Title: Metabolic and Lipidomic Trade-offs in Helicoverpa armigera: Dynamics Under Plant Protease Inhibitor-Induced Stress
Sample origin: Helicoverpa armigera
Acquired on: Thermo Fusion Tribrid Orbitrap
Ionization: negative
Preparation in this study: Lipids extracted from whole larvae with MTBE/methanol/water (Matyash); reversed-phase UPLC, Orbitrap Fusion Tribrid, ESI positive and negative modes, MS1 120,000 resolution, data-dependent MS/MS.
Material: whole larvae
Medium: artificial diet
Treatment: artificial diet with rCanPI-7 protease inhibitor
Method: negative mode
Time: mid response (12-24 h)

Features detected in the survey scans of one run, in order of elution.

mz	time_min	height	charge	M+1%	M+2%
764.5032	8.65	1.3e4	-	-	-
828.4831	8.65	1.2e4	-	-	-
790.5220	8.65	1.2e4	-	-	-
1113.4675	8.65	1.0e4	-	-	-
860.5667	8.68	3.8e4	1	44	-
769.4607	8.68	1.6e4	-	-	-
907.4013	8.68	1.4e4	-	-	-
837.4480	8.68	9.4e3	-	-	-
734.5224	8.68	9.1e3	-	-	-
816.5407	8.71	4.5e4	1	45	-
757.5229	8.71	3.3e4	-	-	-
991.4789	8.71	1.7e4	1	53	-
831.4880	8.71	1.3e4	-	-	-
603.4521	8.71	9.9e3	-	-	-
884.5278	8.71	9.1e3	-	-	-
565.4480	8.74	6.7e4	1	42	-
818.5566	8.74	5.2e4	1	55	18
755.5084	8.74	4.8e4	-	-	-
809.4890	8.74	4.4e4	1	60	20
607.4222	8.74	3.7e4	1	36	-
926.5250	8.74	2.9e4	1	30	-
763.4994	8.74	2.7e4	-	-	-
777.4178	8.74	2.3e4	1	42	-
727.4886	8.74	2.1e4	-	-	-
795.4764	8.74	1.5e4	1	58	-
1059.4664	8.74	1.4e4	-	-	-
597.3932	8.74	1.2e4	-	-	-
886.5436	8.74	1.1e4	-	-	-
691.5039	8.77	4.1e4	1	46	-
978.5308	8.77	2.1e4	1	55	-
863.4632	8.77	1.1e4	-	-	-
1048.5334	8.77	9.1e3	-	-	-
756.5199	8.80	7.1e4	-	-	-
910.5433	8.80	3.4e4	1	47	-
912.5595	8.80	2.4e4	-	-	-
555.3615	8.80	1.7e4	-	-	-
804.4832	8.80	1.6e4	-	-	-
1046.5184	8.80	1.1e4	1	67	-
730.8180	8.80	9.1e3	-	-	-
647.8604	8.80	8.9e3	-	-	-
724.8733	8.83	7.8e4	1	15	-
693.4955	8.83	7.2e4	1	46	-
623.3243	8.83	3.7e4	1	30	-
512.8786	8.83	3.4e4	-	-	-
613.3881	8.83	3.2e4	1	46	28
980.5464	8.83	1.7e4	1	47	-
751.4886	8.83	1.6e4	1	54	-
691.4048	8.83	1.4e4	-	-	-
713.2936	8.83	1.4e4	-	-	-
691.3120	8.83	1.4e4	-	-	-
434.8625	8.83	1.3e4	-	-	-
819.4761	8.83	1.3e4	-	-	-
781.2813	8.83	9.5e3	-	-	-
715.5374	8.83	9.3e3	-	-	-
619.4222	8.86	2.6e4	1	39	-
333.9383	8.86	2.0e4	-	-	-
555.3165	8.86	1.3e4	-	-	-
594.8432	8.86	1.2e4	-	-	-
786.8441	8.86	1.1e4	-	-	-
298.8875	8.86	9.6e3	-	-	-
633.4362	8.86	9.5e3	-	-	-
782.4774	8.89	8.1e4	1	45	15
539.3418	8.89	5.3e4	1	27	-
656.4024	8.89	3.5e4	1	37	-
736.5199	8.89	2.2e4	-	-	-
775.3864	8.89	1.9e4	-	-	-
842.5235	8.89	1.7e4	-	-	-
502.8499	8.89	1.4e4	-	-	-
850.4650	8.89	1.3e4	-	-	-
870.5296	8.89	1.2e4	-	-	-
753.3895	8.92	1.3e4	-	-	-
729.3817	8.92	1.0e4	-	-	-
661.3945	8.92	1.0e4	-	-	-
794.4986	8.92	9.8e3	-	-	-
1025.4543	8.95	5.1e4	1	56	19
721.4939	8.95	3.4e4	1	31	25
762.5359	8.95	2.0e4	1	51	-
780.4830	8.95	1.8e4	1	58	-
1083.4130	8.95	1.2e4	-	-	-
957.4666	8.98	6.1e4	1	62	18
569.4796	8.98	4.3e4	1	44	-
703.4388	8.98	3.9e4	-	-	-
1093.4415	8.98	3.8e4	1	64	24
1161.4290	8.98	3.1e4	-	-	-
811.4633	8.98	2.8e4	1	43	-
947.4380	8.98	2.2e4	1	44	-
879.4508	8.98	2.1e4	1	79	49
495.4059	8.98	2.1e4	-	-	-
770.4964	8.98	1.5e4	-	-	-
806.4956	8.98	1.1e4	-	-	-
637.4668	8.98	1.0e4	-	-	-
835.4754	8.98	9.8e3	-	-	-
740.5145	8.98	8.9e3	-	-	-
767.4877	9.01	7.1e4	1	44	-
743.4756	9.01	2.6e4	-	-	-
505.3329	9.01	2.0e4	-	-	-
1015.4258	9.01	1.9e4	1	49	-
776.5461	9.01	1.5e4	1	66	-
805.4887	9.01	1.0e4	-	-	-
555.3621	9.01	1.0e4	-	-	-
341.3063	9.04	3.3e4	-	-	-
733.5146	9.04	2.5e4	1	44	-
681.5437	9.04	2.3e4	-	-	-
651.4373	9.04	1.7e4	1	60	-
855.4010	9.04	1.2e4	-	-	-
631.4524	9.04	1.1e4	-	-	-
708.4616	9.04	1.0e4	-	-	-
729.4546	9.07	8.1e4	1	48	-
797.4421	9.07	5.1e4	1	44	-
758.4777	9.07	3.6e4	1	54	-
1069.3916	9.07	1.7e4	-	-	-
704.4422	9.07	1.5e4	-	-	-
1162.4324	9.07	1.5e4	-	-	-
787.4138	9.07	1.3e4	-	-	-
975.3882	9.07	1.2e4	-	-	-
826.4665	9.07	9.0e3	-	-	-
731.4708	9.07	9.0e3	-	-	-
635.4514	9.10	6.9e4	1	44	-
846.5299	9.10	4.1e4	1	56	-
865.4293	9.10	3.5e4	1	50	-
796.5145	9.10	3.0e4	1	47	-
609.4857	9.10	2.8e4	1	31	-
771.4263	9.10	2.5e4	1	42	-
933.4168	9.10	2.5e4	1	57	-
522.4250	9.10	2.2e4	-	-	-
719.4259	9.10	1.6e4	-	-	-
839.4138	9.10	1.5e4	-	-	-
535.4374	9.10	1.4e4	-	-	-
638.8250	9.10	1.4e4	-	-	-
778.5037	9.10	1.3e4	-	-	-
1137.3786	9.10	1.2e4	-	-	-
511.8850	9.10	1.0e4	-	-	-
580.8659	9.13	3.2e4	-	-	-
401.9257	9.13	2.4e4	-	-	-
1001.4045	9.13	1.6e4	1	57	-
461.3641	9.13	1.2e4	-	-	-
517.3903	9.13	1.2e4	-	-	-
706.8126	9.13	1.0e4	-	-	-
673.8764	9.13	1.0e4	-	-	-
589.4107	9.13	1.0e4	-	-	-
523.4373	9.16	9.0e4	1	35	-
654.4230	9.16	8.9e4	1	40	12
629.4557	9.16	3.2e4	-	-	-
782.8321	9.16	3.0e4	-	-	-
751.4106	9.16	2.2e4	1	48	-
773.4080	9.16	2.0e4	-	-	-
850.8195	9.16	1.5e4	-	-	-
719.3398	9.16	1.5e4	-	-	-
716.8412	9.16	1.4e4	-	-	-
681.4594	9.16	1.4e4	-	-	-
676.4436	9.16	1.2e4	-	-	-
595.4850	9.19	8.2e4	1	13	-
870.4523	9.19	3.6e4	1	59	-
731.3987	9.19	3.2e4	1	30	-
860.8481	9.19	2.5e4	-	-	-
432.3613	9.19	2.2e4	-	-	-
636.8284	9.19	1.9e4	-	-	-
1006.4273	9.19	1.7e4	-	-	-
928.8357	9.19	1.3e4	-	-	-
699.3284	9.19	1.1e4	-	-	-
1142.4022	9.19	1.0e4	-	-	-
489.4166	9.19	9.7e3	-	-	-
635.5014	9.22	7.0e4	1	45	13
607.3925	9.22	5.7e4	1	30	32
647.5012	9.22	5.4e4	1	38	-
802.4650	9.22	5.3e4	1	51	-
550.4473	9.22	3.5e4	1	33	-
589.2979	9.22	3.5e4	1	45	43
938.4398	9.22	2.8e4	1	49	-
643.4370	9.22	2.3e4	-	-	-
791.5303	9.22	2.2e4	1	44	-
689.4254	9.22	1.7e4	-	-	-
1074.4148	9.22	1.4e4	-	-	-
798.4944	9.22	1.3e4	-	-	-
958.5047	9.25	3.8e4	1	48	-
1026.4918	9.25	3.2e4	1	49	-
568.8407	9.25	2.2e4	-	-	-
634.4115	9.25	1.8e4	-	-	-
657.8891	9.25	1.7e4	-	-	-
703.4894	9.25	1.4e4	-	-	-
781.4577	9.25	1.2e4	-	-	-
571.4164	9.25	1.2e4	-	-	-
772.8032	9.25	1.1e4	-	-	-
443.8976	9.25	9.6e3	-	-	-
459.8844	9.25	9.1e3	-	-	-
890.5173	9.28	5.8e4	1	60	17
569.3524	9.28	4.8e4	1	38	-
792.8608	9.28	4.0e4	1	15	-
1094.4790	9.28	2.1e4	1	49	-
715.5160	9.28	1.9e4	-	-	-
667.4806	9.28	1.6e4	-	-	-
1162.4667	9.28	1.5e4	-	-	-
717.4725	9.28	1.3e4	-	-	-
657.4514	9.28	1.0e4	-	-	-
595.8593	9.28	1.0e4	-	-	-
409.3115	9.31	7.1e4	1	27	-
746.4973	9.31	2.9e4	1	45	-
1035.4661	9.31	2.7e4	1	62	-
694.4991	9.31	2.3e4	-	-	-
299.0990	9.31	1.6e4	-	-	-
